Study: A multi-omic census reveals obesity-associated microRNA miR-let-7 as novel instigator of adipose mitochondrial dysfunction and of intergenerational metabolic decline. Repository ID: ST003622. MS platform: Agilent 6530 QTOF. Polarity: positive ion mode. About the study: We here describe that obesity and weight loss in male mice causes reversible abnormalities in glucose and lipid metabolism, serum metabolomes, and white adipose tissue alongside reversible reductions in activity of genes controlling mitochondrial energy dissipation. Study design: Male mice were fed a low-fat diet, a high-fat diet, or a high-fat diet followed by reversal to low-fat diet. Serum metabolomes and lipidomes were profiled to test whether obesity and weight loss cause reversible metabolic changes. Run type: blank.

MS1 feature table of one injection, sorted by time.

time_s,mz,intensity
431,1038.637,1.1e3
431,64.104,1.0e3
431,136.053,9.0e2
431,826.463,8.5e2
431,118.120,7.9e2
431,831.415,1.6e3
431,894.488,8.8e2
431,399.251,3.2e3
431,443.303,2.3e3
431,920.566,2.0e3
431,925.525,1.1e3
431,328.383,8.5e2
432,116.107,1.1e3
432,487.176,9.0e2
432,357.191,7.6e2
432,417.301,2.1e3
432,281.246,1.2e3
432,304.299,1.1e3
432,810.548,8.7e2
433,528.410,1.3e3
433,297.243,9.1e2
433,279.230,8.5e2
433,258.244,1.9e3
433,276.168,1.7e3
433,426.314,1.4e3
433,136.058,1.2e3
433,896.480,1.0e3
433,694.135,9.3e2
433,509.282,8.7e2
433,455.310,1.8e3
433,444.324,1.4e3
433,449.289,9.1e2
434,484.383,2.4e3
434,400.298,1.3e3
434,488.357,1.1e3
434,896.468,1.1e3
434,271.155,9.7e2
434,481.250,9.7e2
434,551.372,9.6e2
434,331.205,8.8e2
434,223.987,8.2e2
434,402.285,1.0e3
434,485.381,1.0e3
434,259.156,3.8e3
434,743.418,2.3e3
434,291.256,1.4e3
434,257.305,1.2e3
434,716.124,1.1e3
434,239.156,1.1e3
434,229.271,1.1e3
434,128.150,1.0e3
434,287.153,8.3e2
435,406.282,3.0e3
435,129.019,1.5e3
435,91.505,1.5e3
435,281.247,1.2e3
435,694.145,9.0e2
435,401.287,3.5e3
435,281.173,1.2e3
435,353.306,1.0e3
435,352.314,3.3e3
435,325.290,1.0e3
435,358.269,7.6e2
436,313.233,3.3e3
436,405.296,1.5e3
436,178.125,1.1e3
436,392.276,8.0e2
436,406.203,2.6e3
436,108.080,9.7e2
436,92.933,8.1e2
436,100.156,3.4e3
436,122.093,3.3e3
436,217.105,2.8e3
436,99.969,2.5e3
436,147.078,2.1e3
436,274.273,1.4e3
436,140.996,1.3e3
436,90.936,1.2e3
436,173.077,1.1e3
436,135.003,1.1e3
436,215.124,1.0e3
437,426.308,1.5e3
437,118.086,1.5e3
437,147.113,1.3e3
437,106.084,9.0e2
437,98.961,7.9e2
437,758.562,7.9e2
437,273.169,1.2e3
437,243.135,1.2e3
437,435.338,8.1e2
437,410.347,2.5e3
437,150.027,1.5e3
437,159.025,1.1e3
437,454.373,7.8e2
438,158.153,1.5e3
438,325.292,1.1e3
438,407.214,1.1e3
438,149.123,7.9e2
438,415.301,1.9e3
438,257.302,1.4e3
438,144.031,9.5e2
438,284.329,8.3e2
438,405.298,1.8e3
438,283.155,1.2e3
438,107.967,9.5e2
438,407.208,8.9e2
439,371.280,2.4e3
439,366.322,1.9e3
439,339.271,1.2e3
439,917.401,1.1e3
439,434.195,1.0e3
439,357.194,7.8e2
439,897.473,1.3e3
439,458.282,1.6e3
439,305.275,8.0e2
440,417.298,2.3e3
440,716.122,1.1e3
440,271.154,1.0e3
440,353.340,8.7e2
440,393.295,8.5e2
440,455.305,1.8e3
440,959.966,1.7e3
440,229.273,9.3e2
440,725.558,9.3e2
440,378.250,8.3e2
440,435.331,9.6e2
440,279.225,9.2e2
440,362.927,8.7e2
441,103.131,1.6e3
441,294.182,1.3e3
441,328.385,8.1e2
441,978.612,1.5e3
441,238.180,1.2e3
441,357.276,1.0e3
441,131.162,8.3e2
442,901.423,3.6e3
442,459.276,9.0e2
442,894.488,1.3e3
442,102.209,8.6e2
442,429.235,8.3e2
442,456.313,7.6e2
442,391.284,2.2e3
442,896.469,2.1e3
442,319.225,1.8e3
442,917.394,1.3e3
442,979.611,1.0e3
442,298.346,9.9e2
443,297.242,1.3e3
443,294.939,9.6e2
443,331.209,8.7e2
443,279.229,1.1e3
443,178.121,1.2e3
443,997.696,9.7e2
443,335.214,8.9e2
444,261.131,1.6e3
444,482.217,9.0e2
444,274.274,8.9e2
444,239.155,8.9e2
444,694.137,8.2e2
444,379.265,1.7e3
444,426.312,1.6e3
444,273.168,1.2e3
444,326.877,8.8e2
444,243.135,7.9e2
444,270.242,1.8e3
444,229.270,1.4e3
444,352.339,1.4e3
444,430.917,1.2e3
444,435.339,9.3e2
445,200.237,1.1e3
445,144.036,9.9e2
445,899.598,1.3e3
445,788.609,9.0e2
445,487.179,7.9e2
445,458.279,1.5e3
445,229.272,1.1e3
445,327.239,9.0e2
446,898.607,1.6e3
446,136.053,1.1e3
446,284.328,8.2e2
446,422.325,2.4e3
446,434.199,9.5e2
446,392.286,8.5e2
446,582.869,7.9e2
446,580.392,7.6e2
447,158.156,1.1e3
447,787.471,8.0e2
447,261.133,2.1e3
447,394.315,1.1e3
447,368.427,8.8e2
447,383.205,1.7e3
447,399.273,1.6e3
447,195.122,1.5e3
447,355.254,1.0e3
447,438.348,9.0e2
448,831.488,1.6e3
448,159.024,1.2e3
448,144.034,1.1e3
448,441.528,1.0e3
448,443.305,2.7e3
